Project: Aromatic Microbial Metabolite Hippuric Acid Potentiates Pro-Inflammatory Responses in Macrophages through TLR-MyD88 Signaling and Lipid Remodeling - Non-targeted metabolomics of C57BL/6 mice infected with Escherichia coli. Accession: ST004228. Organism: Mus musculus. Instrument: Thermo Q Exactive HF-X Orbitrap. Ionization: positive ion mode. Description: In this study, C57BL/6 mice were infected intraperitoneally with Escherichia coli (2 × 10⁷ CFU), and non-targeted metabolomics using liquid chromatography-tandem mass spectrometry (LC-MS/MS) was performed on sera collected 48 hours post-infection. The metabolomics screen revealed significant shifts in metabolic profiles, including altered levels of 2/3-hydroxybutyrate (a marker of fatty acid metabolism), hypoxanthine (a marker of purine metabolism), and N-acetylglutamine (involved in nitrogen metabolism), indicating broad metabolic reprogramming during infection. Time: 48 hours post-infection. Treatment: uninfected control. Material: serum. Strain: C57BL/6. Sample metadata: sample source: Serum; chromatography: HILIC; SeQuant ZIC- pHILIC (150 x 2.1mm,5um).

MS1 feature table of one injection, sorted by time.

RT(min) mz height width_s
1.32 207.139 7.6e5 9
1.32 363.181 7.2e5 8
1.32 408.312 7.0e5 8
1.32 325.217 6.9e5 9
1.32 191.107 6.7e5 8
1.32 173.133 6.4e5 9
1.32 129.070 6.4e5 7
1.32 345.243 6.3e5 8
1.32 75.808 6.3e5 6
1.32 275.201 5.8e5 16
1.32 384.312 5.8e5 6
1.32 213.164 5.7e5 8
1.32 417.301 5.5e5 7
1.32 373.274 5.3e5 4
1.32 347.259 5.2e5 10
1.32 349.274 5.2e5 7
1.32 261.222 4.9e5 12
1.32 452.338 4.8e5 6
1.32 199.149 4.7e5 7
1.32 245.227 4.7e5 25
1.32 299.201 4.6e5 10
1.32 284.223 4.6e5 6
1.32 357.279 4.4e5 4
1.32 424.307 4.2e5 4
1.32 283.264 4.2e5 21
1.32 165.128 4.1e5 32
1.32 435.312 3.9e5 6
1.32 319.264 3.7e5 8
1.32 193.159 3.7e5 29
1.32 128.062 3.6e5 6
1.32 289.217 3.6e5 8
1.32 217.159 3.6e5 13
1.32 406.296 3.5e5 4
1.32 401.306 3.1e5 6
1.32 317.248 2.9e5 16
1.32 229.159 2.9e5 8
1.32 387.327 2.3e5 6
1.34 239.165 5.7e6 7
1.34 297.243 2.0e6 9
1.34 193.123 1.9e6 8
1.34 319.227 1.8e6 10
1.34 263.201 1.4e6 7
1.34 365.197 9.8e5 9
1.34 382.296 7.9e5 7
1.34 253.217 7.6e5 8
1.34 363.254 6.5e5 9
1.34 380.280 6.4e5 6
1.34 255.232 6.3e5 10
1.34 293.212 5.9e5 27
1.34 314.270 5.8e5 9
1.34 256.191 5.4e5 6
1.34 296.186 5.1e5 6
1.34 362.988 5.0e5 8
1.34 235.206 4.7e5 11
1.34 288.254 4.3e5 4
1.34 291.233 4.1e5 12
1.34 365.269 3.4e5 4
1.34 275.169 3.3e5 10
1.34 237.222 3.3e5 9
1.34 295.155 2.7e5 25
1.34 221.191 2.7e5 6
1.34 217.196 2.4e5 7
1.35 253.144 5.3e6 7
1.35 79.384 3.3e6 7
1.35 268.155 2.9e6 6
1.35 265.180 2.0e6 12
1.35 242.176 1.8e6 7
1.35 281.175 1.2e6 10
1.35 254.176 8.4e5 9
1.35 267.196 7.7e5 16
1.35 259.170 6.6e5 9
1.35 207.175 6.4e5 24
1.35 219.175 5.6e5 24
1.35 379.176 5.5e5 13
1.35 269.212 5.1e5 18
1.35 483.648 5.0e5 4
1.35 243.196 4.8e5 7
1.35 339.290 4.2e5 32
1.35 356.280 4.0e5 18
1.35 167.144 3.9e5 19
1.35 177.164 3.9e5 21
1.35 330.264 3.4e5 16
1.35 315.196 3.1e5 9
1.35 285.207 2.6e5 6
1.37 663.455 4.8e6 4
1.37 79.384 4.0e6 3
1.37 529.256 3.7e6 7
1.37 498.805 3.5e6 7
1.37 654.333 2.7e6 6
1.37 389.255 2.4e6 7
1.37 585.318 2.1e6 6
1.37 637.307 2.0e6 6
1.37 680.482 1.9e6 7
1.37 351.244 1.9e6 6
1.37 79.496 1.8e6 6
1.37 515.316 1.6e6 8
1.37 178.615 1.3e6 6
1.37 431.316 1.2e6 13
1.37 363.192 1.2e6 6
1.37 427.265 1.2e6 7
1.37 79.496 1.2e6 6
1.37 730.465 1.1e6 6
1.37 178.618 1.1e6 6
1.37 583.378 7.9e5 6
1.37 292.193 7.9e5 7
1.37 263.165 7.9e5 19
1.37 315.254 6.7e5 9
1.37 266.139 6.0e5 6
1.37 178.866 5.8e5 4
1.37 363.238 5.7e5 4
1.37 141.066 5.6e5 7
1.37 457.332 4.8e5 6
1.37 228.160 4.3e5 15
1.37 313.238 3.9e5 19
1.37 281.212 3.8e5 17
1.37 395.207 2.9e5 11
1.39 294.862 5.5e6 7
1.39 357.215 3.8e6 7
1.39 332.872 2.4e6 7
1.39 272.186 2.0e6 8
1.39 391.285 1.8e6 27
1.39 425.776 1.4e6 7
1.39 371.102 1.4e6 7
1.39 372.221 9.9e5 7
1.39 485.291 8.5e5 4
1.39 251.128 7.7e5 28
1.39 355.071 6.9e5 7
1.39 320.701 6.5e5 4
1.39 332.280 6.3e5 9
1.39 526.363 6.1e5 6
1.39 550.342 5.9e5 15
1.39 292.444 5.7e5 6
1.39 252.160 5.0e5 20
1.39 225.185 4.8e5 26
1.39 251.165 4.7e5 25
1.39 427.253 4.5e5 4
1.39 554.177 4.4e5 4
1.39 322.078 4.4e5 6
1.39 445.121 3.8e5 10
1.39 311.295 3.0e5 6
1.41 517.332 6.1e6 17
1.41 384.773 4.8e6 7
1.41 256.851 2.9e6 8
1.41 599.392 2.0e6 8
1.41 430.245 1.7e6 9
1.41 266.187 1.7e6 7
1.41 322.213 1.4e6 8
1.41 297.083 1.2e6 10
1.41 135.081 8.8e5 25
1.41 225.113 8.6e5 20
1.41 399.251 7.8e5 12
1.41 251.047 7.6e5 21
1.41 451.319 7.2e5 16
1.41 309.207 6.5e5 21
1.41 151.149 6.0e5 12
1.41 341.353 5.7e5 10
1.41 414.322 4.9e5 6
1.41 291.196 4.3e5 19
1.41 190.072 4.3e5 6
1.41 299.062 4.2e5 6
1.41 447.311 4.1e5 16
1.41 332.120 3.6e5 6
1.41 202.108 3.1e5 7
1.41 215.165 2.8e5 17
1.43 338.342 4.5e6 20
1.43 181.086 4.3e6 7
1.43 107.049 3.6e6 18
1.43 500.305 3.5e6 12
1.43 482.295 3.3e6 11
1.43 223.064 2.7e6 10
1.43 109.102 2.6e6 29
1.43 310.238 1.9e6 18
1.43 355.285 1.3e6 18
1.43 225.149 1.1e6 20
1.43 283.191 5.4e5 20
1.43 367.212 4.7e5 8
1.43 285.291 4.5e5 16
1.43 315.205 4.2e5 15
1.43 349.202 4.1e5 15
1.43 360.290 3.7e5 13
1.43 51.586 3.7e5 8
1.43 224.064 3.5e5 4
1.43 374.579 3.3e5 10
1.43 191.144 3.0e5 26
1.45 381.203 3.1e6 17
1.45 235.134 1.1e6 17
1.45 284.295 7.9e5 18
1.45 390.322 4.1e5 7
1.45 437.266 3.5e5 15
1.45 326.306 3.4e5 15
1.45 269.248 3.1e5 7
1.47 202.144 8.1e5 7
1.47 281.139 6.4e5 20
1.47 326.270 3.7e5 15
1.47 189.641 3.4e5 17
1.47 227.201 3.3e5 13
1.47 208.134 2.9e5 7
1.47 165.164 2.6e5 12
1.47 267.232 2.5e5 6
1.48 419.776 1.4e6 18
1.48 415.212 1.2e6 19
1.48 84.284 1.1e6 18
1.48 280.186 1.0e6 18
1.48 223.133 7.4e5 18
1.48 84.285 7.1e5 18
1.48 241.144 6.7e5 18
1.48 163.112 5.7e5 27
1.48 84.396 3.8e5 17
1.48 401.342 3.7e5 16
1.48 337.238 3.6e5 19
1.48 503.316 3.6e5 13
1.48 300.290 3.1e5 11
1.48 310.311 3.1e5 9
1.48 84.397 2.8e5 8
1.48 327.253 2.7e5 8
1.48 189.643 2.7e5 15
1.48 298.275 2.6e5 9
1.48 265.144 2.4e5 8
1.48 744.592 2.3e5 10
1.50 121.102 1.7e6 30
1.50 123.117 1.4e6 30
1.50 363.217 1.3e6 10
1.50 387.181 1.1e6 18
1.50 195.139 1.1e6 30
1.50 213.149 8.2e5 20
1.50 404.208 7.5e5 18
1.50 177.128 6.3e5 26
1.50 387.194 5.6e5 15
1.50 241.180 4.7e5 25
1.50 744.556 4.7e5 17
1.50 95.049 4.7e5 22
1.50 151.076 4.1e5 27
1.50 248.186 4.0e5 13
1.50 335.222 3.9e5 18
1.50 271.155 3.6e5 22
1.50 290.197 2.9e5 10
1.50 279.196 2.6e5 9
1.52 316.213 6.1e6 18
1.52 151.112 8.4e5 25
1.52 111.044 5.6e5 28
1.52 318.192 5.3e5 20
1.52 129.091 4.9e5 50
1.52 288.181 4.1e5 15
1.52 244.155 4.0e5 15
1.52 200.129 3.7e5 9
1.52 205.087 3.3e5 21
1.52 230.176 3.2e5 8
1.52 334.187 3.1e5 8
1.54 111.081 1.7e6 22
1.54 153.091 8.9e5 25
1.54 246.171 5.2e5 19
1.54 265.197 5.2e5 19
1.54 269.175 4.8e5 21
1.54 267.160 4.7e5 28
1.54 244.191 3.9e5 16
1.54 283.176 3.2e5 10
1.54 285.170 2.8e5 7
1.56 514.285 4.7e6 18
1.56 243.102 1.5e6 19
1.56 478.263 1.5e6 31
1.56 209.118 1.2e6 21
1.56 137.097 1.2e6 22
1.56 121.065 6.1e5 25
1.56 125.060 6.0e5 20
1.56 450.268 5.6e5 26
1.56 185.118 4.5e5 17
1.56 169.123 4.5e5 32
1.56 226.181 4.2e5 11
1.56 267.123 3.9e5 15
1.56 265.253 3.4e5 12
1.58 149.060 1.2e6 23
1.58 99.044 1.1e6 25
1.58 228.196 1.0e6 18
1.58 125.097 8.6e5 20
1.58 197.118 7.2e5 19
1.58 340.086 6.3e5 20
1.58 99.081 5.7e5 21
1.58 732.555 5.0e5 22
1.58 221.118 3.8e5 16
1.60 97.065 3.3e6 22
1.60 115.076 1.6e6 28
1.60 109.065 1.3e6 22
1.60 101.060 9.9e5 27
1.60 113.060 9.3e5 25
1.60 346.223 6.7e5 26
1.60 330.171 5.7e5 21
1.60 209.154 5.4e5 35
1.60 131.071 5.0e5 23
1.60 280.521 4.7e5 9
1.60 85.065 4.2e5 32
1.60 336.202 3.8e5 12
1.60 127.112 3.3e5 19
1.60 207.102 2.8e5 15
1.62 123.081 5.6e6 22
1.62 169.086 2.1e6 20
1.62 244.134 1.1e6 20
1.62 181.123 1.1e6 21
1.62 211.133 9.8e5 31
1.62 337.274 6.5e5 44
1.62 239.128 5.9e5 30
1.62 157.086 4.4e5 22
1.62 153.128 4.2e5 36
1.62 197.154 4.2e5 20
1.62 311.186 3.8e5 13
1.62 232.155 3.6e5 11
1.62 304.176 3.3e5 17
1.62 248.150 3.2e5 15
1.63 595.350 8.8e5 16
1.63 195.102 5.9e5 36
1.63 127.076 5.8e5 39
1.63 215.128 4.6e5 20
1.63 274.165 4.2e5 16
1.63 480.259 3.5e5 7
1.65 357.279 2.8e6 18
1.65 141.091 1.1e6 21
1.65 317.216 1.1e6 19
1.65 126.022 1.0e6 18
1.65 139.076 9.4e5 22
1.65 500.285 8.3e5 22
1.65 139.112 8.2e5 23
1.65 734.571 6.9e5 21
1.65 253.180 5.4e5 38
1.65 229.144 5.3e5 19
1.65 290.160 4.6e5 10
1.65 420.320 3.2e5 8
1.65 388.184 3.1e5 13
1.67 57.815 6.0e6 4
1.67 532.315 2.3e6 22
1.67 485.360 1.4e6 25
1.67 53.363 1.3e6 21
1.67 593.335 6.4e5 12
1.67 689.561 5.1e5 17
1.67 120.068 5.0e5 23
1.67 55.364 5.0e5 18
1.67 283.118 4.1e5 11
1.67 177.091 3.6e5 18
1.67 271.178 3.3e5 10
1.69 703.576 3.2e6 22
1.69 58.038 2.8e6 8
1.69 410.327 2.0e6 17
1.69 171.102 6.1e5 32
1.69 218.155 5.3e5 17
1.69 448.343 5.0e5 20
1.69 86.097 4.7e5 11
1.69 188.129 4.6e5 16
1.69 533.350 4.5e5 6
1.69 130.065 4.3e5 16
1.69 211.097 4.2e5 21
1.69 295.191 3.7e5 26
1.69 320.207 3.4e5 13
1.69 53.475 2.9e5 10
1.69 83.049 2.9e5 13
1.71 278.186 4.9e6 16
1.71 358.283 9.2e5 17
1.71 227.128 9.1e5 22
1.71 520.312 9.0e5 6
1.71 460.253 7.6e5 23
1.71 361.274 6.6e5 18
1.71 306.192 4.3e5 19
1.71 344.228 4.3e5 22
1.71 504.310 4.2e5 6
1.73 59.257 1.8e6 18
1.73 549.376 1.7e6 14
1.73 183.102 1.4e6 27
1.73 59.258 1.4e6 17
1.73 520.360 1.2e6 6
1.73 590.383 1.1e6 17
1.73 701.561 1.0e6 22
1.73 262.166 9.6e5 16
1.73 156.112 8.3e5 18
1.73 536.325 8.3e5 18
1.73 465.268 7.3e5 13
1.73 133.330 6.2e5 18
1.73 180.102 5.9e5 18
1.73 63.259 5.8e5 19
1.73 133.331 5.8e5 18
1.73 260.150 5.5e5 16
1.73 213.113 5.3e5 19
1.73 204.124 4.3e5 19
1.73 115.567 3.8e5 12
1.73 53.475 3.6e5 13
1.73 243.123 3.4e5 11
1.75 480.309 2.3e6 17
1.75 464.275 1.4e6 17
1.75 571.360 1.1e6 19
1.75 518.307 8.1e5 18
1.75 411.331 6.0e5 19
1.75 568.367 5.9e5 9
1.75 155.071 4.4e5 25
1.75 324.202 4.0e5 13
1.76 552.404 1.4e6 20
1.76 59.369 4.0e5 11
1.76 59.369 4.0e5 10
1.76 122.097 3.6e5 20
1.78 502.294 6.4e6 18
1.78 550.388 3.2e6 15
1.78 53.364 1.3e6 19
1.78 555.365 1.2e6 15
1.78 428.374 1.2e6 16
1.78 572.372 9.4e5 10
